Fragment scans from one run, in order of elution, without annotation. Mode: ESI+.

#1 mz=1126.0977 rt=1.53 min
above 70% of base peak at m/z 205.096.
30-70% at m/z 188.071 206.100.
10-30% at m/z 144.086 146.066 170.052 204.819 205.125 228.089 237.108 245.055 825.987 843.035.
below 10% at m/z 130.066 207.250 209.114 638.952 778.641 844.375 856.990 921.996 957.219.

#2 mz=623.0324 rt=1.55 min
above 70% of base peak at m/z 540.005 623.027.
30-70% at m/z 205.093 331.969 477.987 558.017.
10-30% at m/z 59.050 180.897 182.803 188.065 209.177 227.067 329.187 359.007 391.970 393.956 397.012 434.145 441.879 447.122 453.944 455.979 466.742 477.883 479.005 491.502 506.223 536.733 541.020 541.547 546.336 559.018 561.922 602.043 620.868 621.309.

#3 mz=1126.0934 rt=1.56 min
above 70% of base peak at m/z 205.096.
30-70% at m/z 188.069.
10-30% at m/z 146.057 189.074 189.105 202.089 206.098 899.502.
below 10% at m/z 210.052 349.106 768.111 849.061 878.645 921.994 922.971 944.006 973.078.

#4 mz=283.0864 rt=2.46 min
above 70% of base peak at m/z 136.061.
10-30% at m/z 109.097 123.122 126.065 129.101 141.065 149.133 152.055 179.017 187.127 200.039 205.021 220.000 223.023 242.897.
below 10% at m/z 131.014 178.064 180.043 180.072 197.140 198.132 201.126 213.071 224.138 226.169 234.909 241.037 247.248 265.080 266.045 266.149 272.126.

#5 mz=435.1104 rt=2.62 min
above 70% of base peak at m/z 136.061.
10-30% at m/z 126.079 128.095 137.060 144.067 152.053 169.105 178.069 186.126 187.115 216.091 219.131 256.159 267.155 277.117 291.172 314.877 362.178 362.878 367.207 377.197 412.028 412.108 415.047.
below 10% at m/z 127.050 137.040 138.059 147.077 196.031 206.927 253.121 275.175 333.116 357.134 364.030 366.210.

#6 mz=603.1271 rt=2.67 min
above 70% of base peak at m/z 152.056.
30-70% at m/z 136.063 232.083 430.200.
10-30% at m/z 112.054 119.022 138.054 153.059 157.095 161.064 189.001 207.079 217.113 225.091 233.085 242.142 285.119 302.971 305.052 307.057 311.171 312.740 346.163 353.051 358.201 361.199 385.213 389.668 431.183 431.208 434.241 439.234 473.233 522.266 593.752 601.307.

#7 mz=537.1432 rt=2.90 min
above 70% of base peak at m/z 223.028 241.039.
30-70% at m/z 205.018 371.081.
10-30% at m/z 206.021 242.042 259.047 372.084 389.093.
below 10% at m/z 116.067 116.114 119.158 121.082 129.100 131.093 140.848 150.069 184.068 207.027 213.135 224.031 235.177 241.087 337.096 346.156 349.199 355.095 370.191 371.129 373.085 373.121 375.061 390.001 390.092 391.123 392.126.

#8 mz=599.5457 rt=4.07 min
above 70% of base peak at m/z 599.544.
10-30% at m/z 120.074 140.139 164.920 225.037 241.968 254.216 284.079 289.066 296.877 339.201 342.155 348.293 413.279 417.780 437.161 460.407 461.408 467.197 472.047 487.415 488.395 541.574.
below 10% at m/z 138.054 141.152 217.082 243.105 326.179 345.055 388.847 390.994 406.137 433.052 466.969 534.157 553.345.

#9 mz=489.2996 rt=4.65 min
above 70% of base peak at m/z 489.301.
30-70% at m/z 413.270.
10-30% at m/z 165.127 346.200 353.704 400.703 415.301 434.323 470.287 485.947.
below 10% at m/z 91.058 142.056 157.102 173.083 192.101 199.073 213.872 230.114 241.150 263.170 266.113 268.205 276.964 281.185 309.021 315.265 319.138 329.118 361.254 381.036 393.234 410.926 414.270 448.315 455.210 486.310.

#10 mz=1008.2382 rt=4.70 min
above 70% of base peak at m/z 430.296.
30-70% at m/z 412.281 448.305 466.318.
10-30% at m/z 413.284 431.299 449.310 467.313.
below 10% at m/z 119.087 189.137 226.911 229.159 237.151 240.850 251.012 270.208 301.771 319.251 337.258 345.262 350.184 385.316 393.707 401.655 406.281 410.121 431.358 433.304 433.909 448.387 450.309 488.285 510.277 527.343 889.644 907.058.

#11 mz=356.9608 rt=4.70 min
above 70% of base peak at m/z 168.995.
30-70% at m/z 105.033.
10-30% at m/z 85.990 120.021 120.043 147.144 169.998 187.006 195.079 195.111 196.087 197.081 214.044 273.998 278.137 286.173 329.198.
below 10% at m/z 76.017 92.030 104.031 107.044 113.008 121.030 125.005 141.001 165.066 165.099 170.986 172.036 197.060 197.104 198.070 199.146 275.125 331.210 356.960.

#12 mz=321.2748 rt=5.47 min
above 70% of base peak at m/z 209.153.
10-30% at m/z 117.072 127.070 130.092 137.068 139.071 147.125 197.079 210.157 231.083 238.951 244.253 245.089 245.229 251.113 255.120.
below 10% at m/z 121.957 135.009 142.948 150.103 154.942 157.975 163.067 171.088 177.123 189.094 209.014 209.085 245.270 251.072 258.171 273.118 286.187 291.277 301.188 319.149.

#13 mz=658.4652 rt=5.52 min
above 70% of base peak at m/z 244.262.
10-30% at m/z 245.267 437.196.
below 10% at m/z 107.023 178.841 180.894 187.033 204.136 226.255 241.097 244.116 245.070 246.276 246.744 278.810 281.151 289.083 325.142 328.214 359.225 361.149 420.878 422.033 424.159 438.371 447.339 453.096 458.949 482.133 492.908 540.007 563.147 581.219 597.112 612.250 614.135.

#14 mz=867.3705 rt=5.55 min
above 70% of base peak at m/z 453.166.
30-70% at m/z 454.172.
10-30% at m/z 437.195 438.203 455.163.
below 10% at m/z 104.106 129.057 193.089 233.899 244.262 297.203 351.208 374.180 399.137 454.113 454.278 456.165 456.259 463.086 492.149 499.923 554.117 581.052 588.276 595.132 605.579 648.620 669.146 676.225 692.255 702.349 703.371 734.980 767.234 789.053 865.636.

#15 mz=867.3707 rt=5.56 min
above 70% of base peak at m/z 453.164.
30-70% at m/z 454.172.
10-30% at m/z 455.171.
below 10% at m/z 132.101 136.055 152.050 269.124 277.769 323.968 365.206 366.331 427.145 438.192 444.263 451.883 452.911 453.276 453.346 455.234 456.162 457.304 457.410 484.379 516.042 525.113 532.046 551.108 551.141 573.097 580.875 591.254 644.002 673.096 748.944 786.130 796.087.

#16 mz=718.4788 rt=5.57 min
above 70% of base peak at m/z 304.282.
30-70% at m/z 437.191.
10-30% at m/z 181.092 270.146 288.242 305.286 365.107 415.199 438.197.
below 10% at m/z 141.069 175.108 184.076 223.136 239.135 267.116 281.142 302.148 302.274 302.324 306.287 307.213 332.851 351.308 359.085 385.254 388.879 421.323 427.239 431.143 432.982 439.187 446.974 453.185 482.692 611.080 673.488.

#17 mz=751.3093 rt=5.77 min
above 70% of base peak at m/z 437.193.
30-70% at m/z 337.105.
10-30% at m/z 338.110 438.195 439.202.
below 10% at m/z 129.050 129.103 145.112 184.070 185.084 205.126 217.064 259.114 287.099 305.054 313.925 319.220 327.077 333.214 336.219 337.199 338.170 338.276 339.111 357.149 363.290 377.942 437.263 439.771 440.192 480.211 493.156 495.175 544.994 638.249 718.567.

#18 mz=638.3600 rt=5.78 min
above 70% of base peak at m/z 337.107.
10-30% at m/z 133.083 155.019 180.985 184.066 226.050 237.954 240.222 248.888 252.091 268.962 289.151 311.125 321.240 324.266 335.180 338.109 338.203 339.107 347.041 361.277 437.193 438.196 505.066 539.338 540.368 560.156 578.449.
below 10% at m/z 200.149 212.227 247.091 286.133 304.037 326.111 491.057 499.089.

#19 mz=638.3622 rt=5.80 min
above 70% of base peak at m/z 337.103.
10-30% at m/z 177.052 240.111 322.253 337.152 437.184 519.068.
below 10% at m/z 149.063 164.933 169.095 184.079 191.042 272.215 287.989 288.245 318.304 321.227 324.252 326.179 338.106 339.114 374.080 381.133 383.060 407.027 427.235 438.242 438.846 485.180 487.162 524.498 526.375 559.413 575.011 583.109 595.435.

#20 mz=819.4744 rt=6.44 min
above 70% of base peak at m/z 184.072 421.232.
10-30% at m/z 185.072 422.235.
below 10% at m/z 79.920 98.979 104.110 116.850 133.078 146.985 183.839 196.875 288.191 321.138 365.145 374.926 385.172 398.272 400.264 410.149 415.055 420.377 421.364 423.234 434.157 438.276 482.230 502.304 516.169 543.107 588.257 699.297 725.580 742.468 816.406 817.678.

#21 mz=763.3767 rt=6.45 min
above 70% of base peak at m/z 184.073 421.233.
10-30% at m/z 124.998 184.106 185.078 365.137 422.231.
below 10% at m/z 110.034 177.108 185.240 186.075 264.262 282.279 299.070 309.194 321.119 365.084 366.136 405.096 416.717 417.305 418.301 421.335 422.283 437.207 474.989 480.394 504.106 544.321 560.961 572.212 573.044 583.311 624.633 679.905 761.566.

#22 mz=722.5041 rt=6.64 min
above 70% of base peak at m/z 133.086 184.074.
30-70% at m/z 177.112 291.234 666.489.
10-30% at m/z 128.154 131.069 147.083 150.994 165.090 167.113 185.081 191.100 207.133 221.137 247.207 248.222 265.165 273.226 292.240 301.144 302.140 317.252 333.232 335.262 354.232 407.296 413.201 433.185 434.245 441.280 442.305 542.489 705.483 720.722 722.495.

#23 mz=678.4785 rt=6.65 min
above 70% of base peak at m/z 133.085 184.071.
30-70% at m/z 177.113 291.233.
10-30% at m/z 88.041 97.025 124.998 127.145 175.103 185.079 191.099 211.149 221.140 227.127 235.138 247.208 265.166 265.190 273.219 289.229 295.147 300.182 335.263 352.231 396.295 399.142 661.470.
below 10% at m/z 171.140 191.045 194.127 198.858 263.819 309.196 315.185 318.255 362.363.

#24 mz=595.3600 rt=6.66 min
above 70% of base peak at m/z 317.209.
30-70% at m/z 301.140 318.213.
10-30% at m/z 98.858 149.023 159.078 173.075 184.075 184.111 205.082 235.293 264.268 283.189 308.253 309.112 314.221 315.194 317.122 317.245 319.219 321.123 337.122 477.201 479.327.
below 10% at m/z 104.104 123.074 123.114 194.077 303.182 321.272 324.261 341.196 351.331 395.152 510.256 578.138.

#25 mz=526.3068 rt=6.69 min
above 70% of base peak at m/z 341.302.
10-30% at m/z 101.062 106.050 116.091 127.098 167.982 173.022 245.070 249.146 249.186 251.914 265.254 319.272 342.228 342.307 354.324 465.214.
below 10% at m/z 107.054 135.000 168.983 172.091 183.112 184.071 185.086 187.011 250.128 289.147 301.141 302.127 320.955 338.364 340.297 343.218 361.126 450.178 483.291.

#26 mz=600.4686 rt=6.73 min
above 70% of base peak at m/z 133.085.
30-70% at m/z 177.113 184.075 319.222.
10-30% at m/z 134.092 175.096 178.109 193.109 207.136 221.190 222.163 239.151 245.096 256.290 265.173 283.159 301.137 306.859 319.172 321.230 322.232 322.267 323.203 324.158 327.085 327.200 349.238 365.294 380.266 386.191 398.249 415.256 444.855 551.417 558.027 598.372.

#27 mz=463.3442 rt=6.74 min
above 70% of base peak at m/z 133.084 177.109 364.278 391.366 398.388.
30-70% at m/z 102.070 105.109 121.076 122.062 131.066 135.088 158.966 164.926 166.090 168.104 175.037 183.037 184.066 193.100 233.118 233.185 236.090 241.978 243.152 256.004 264.298 274.134 309.192 317.220 367.013 370.242 381.289 415.310 427.807 435.314 461.219.

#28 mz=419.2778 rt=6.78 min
above 70% of base peak at m/z 419.277.
10-30% at m/z 114.097 127.036 135.083 149.019 198.964 264.262 266.905 294.132 308.372 355.123.
below 10% at m/z 117.035 118.918 123.081 137.092 155.068 157.045 159.114 175.150 184.070 186.107 210.153 210.970 232.039 255.991 270.277 293.134 334.936 335.202 339.221 357.066 361.187 397.785 404.317 410.701 417.252.

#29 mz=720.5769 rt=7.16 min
above 70% of base peak at m/z 184.074.
10-30% at m/z 185.076.
below 10% at m/z 97.936 104.102 105.125 164.008 164.082 165.168 166.092 172.096 175.123 193.158 212.045 256.946 270.311 303.268 320.247 323.249 345.226 361.277 407.232 409.292 421.328 456.875 478.305 505.396 570.734 575.495 576.535 577.512 578.592 589.323 715.176 716.793 718.572 720.576.

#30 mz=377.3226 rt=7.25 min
above 70% of base peak at m/z 133.082 143.079 151.153 182.085 195.123 207.119.
30-70% at m/z 122.914 135.107 149.022 149.989 152.041 161.096 176.069 184.071 195.092 198.970 216.980 244.791 245.096 247.079 248.149 249.271 256.949 267.172 267.195 283.092 291.810 299.153 324.391 333.192 343.418 354.259 375.289.
10-30% at m/z 200.780 289.929.

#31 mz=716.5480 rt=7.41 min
above 70% of base peak at m/z 184.073.
10-30% at m/z 133.086 134.091 175.095 177.113 339.286 504.309 575.492 576.534.
below 10% at m/z 91.980 93.072 137.129 182.019 183.977 207.992 219.125 221.143 238.220 247.235 248.810 252.261 286.311 318.982 353.297 389.247 389.369 417.301 432.345 436.322 462.710 495.233 503.307 540.511 568.429 577.514 716.547.

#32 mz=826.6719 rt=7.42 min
above 70% of base peak at m/z 184.071.
10-30% at m/z 185.089 264.263 628.608 630.613.
below 10% at m/z 71.980 109.104 126.058 131.068 150.935 164.010 167.043 184.208 185.065 186.069 204.082 208.000 211.206 221.234 257.111 258.816 349.188 380.288 396.366 429.243 435.264 452.319 564.530 566.564 573.292 646.648 713.434 722.206 725.414 726.560 808.668.

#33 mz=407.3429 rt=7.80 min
above 70% of base peak at m/z 407.343.
30-70% at m/z 184.073 264.269.
10-30% at m/z 405.386.
below 10% at m/z 61.056 104.107 111.087 124.999 126.000 137.150 145.107 150.111 154.124 155.135 161.134 191.183 195.089 196.092 228.144 237.111 251.057 265.272 315.276 317.065 333.339 334.340 337.211 338.174 338.211 339.371 371.306 377.244 379.200 393.235 398.717 405.337.

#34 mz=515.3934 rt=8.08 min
above 70% of base peak at m/z 515.393.
10-30% at m/z 322.249 323.131 387.223.
below 10% at m/z 129.105 133.088 139.114 155.061 189.165 203.076 217.100 233.109 242.161 244.253 247.241 252.138 254.279 255.282 258.276 267.227 270.316 272.294 273.068 283.309 284.260 333.283 339.228 339.261 347.245 366.294 376.202 394.335 410.306 494.538 512.423 513.360.

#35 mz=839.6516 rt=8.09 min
above 70% of base peak at m/z 184.075.
10-30% at m/z 126.051 199.172 204.086 208.138 254.124 397.261 397.363 507.405 724.516.
below 10% at m/z 124.084 146.988 166.866 168.068 185.073 191.139 204.160 205.121 313.274 358.875 482.544 501.160 517.453 558.253 579.592 583.336 649.467 657.567 723.515 756.580 761.597 780.588 781.613 782.555 835.671 837.672.

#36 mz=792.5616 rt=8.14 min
above 70% of base peak at m/z 184.073.
30-70% at m/z 605.542.
10-30% at m/z 185.075 606.555.
below 10% at m/z 98.984 104.102 110.109 135.122 147.045 149.133 155.006 164.147 186.080 195.102 215.089 226.952 236.899 247.031 260.084 267.269 290.087 342.300 352.289 353.290 363.164 366.129 387.104 421.351 552.368 607.559 607.620 676.462 725.546 737.492 788.589 790.639.

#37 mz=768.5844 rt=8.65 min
above 70% of base peak at m/z 184.074.
10-30% at m/z 185.074 623.489 624.498.
below 10% at m/z 121.119 131.091 162.955 164.009 187.142 267.269 275.042 282.279 302.127 309.314 313.267 354.314 361.307 377.258 381.148 385.276 400.254 419.269 482.443 510.561 526.325 577.019 588.507 599.504 621.160 624.270 625.501 628.523 696.078 724.498 756.540 757.607.

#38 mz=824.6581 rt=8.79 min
above 70% of base peak at m/z 184.073.
10-30% at m/z 185.078 186.078 204.088 423.316 757.566.
below 10% at m/z 152.095 205.152 264.277 347.297 361.263 366.135 388.284 401.744 418.338 428.276 436.497 441.324 447.358 458.337 482.523 483.524 487.435 490.446 571.002 577.499 577.542 629.582 648.476 648.653 750.677 764.508 808.668 809.667 822.536 822.604.

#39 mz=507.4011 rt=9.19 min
above 70% of base peak at m/z 492.550.
30-70% at m/z 254.287 282.314 286.310 445.367 447.382.
10-30% at m/z 111.115 123.114 153.124 235.166 251.230 256.316 258.107 258.269 264.085 268.300 270.277 283.323 286.036 303.141 373.193 375.221 376.212 378.345 380.432 397.750 427.269 432.284 443.310 445.323 446.319 457.547 492.654 494.234 505.363 505.396.

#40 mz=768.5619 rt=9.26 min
above 70% of base peak at m/z 184.074.
10-30% at m/z 164.007 185.082.
below 10% at m/z 62.958 120.967 133.088 137.124 140.110 145.997 146.986 164.042 165.117 166.010 182.025 195.000 209.014 213.106 270.316 284.163 286.319 304.256 316.750 339.290 341.289 351.261 352.282 369.248 482.548 561.480 580.541 627.528 628.545 657.899 709.516 726.572 767.043.

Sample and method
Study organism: Pseudomonas aeruginosa group
Acquired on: maXis
This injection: material: sputum culture in artificial CF medium; health: cystic fibrosis; setting: pH 6
Study: WinCF pH Experiments
Repository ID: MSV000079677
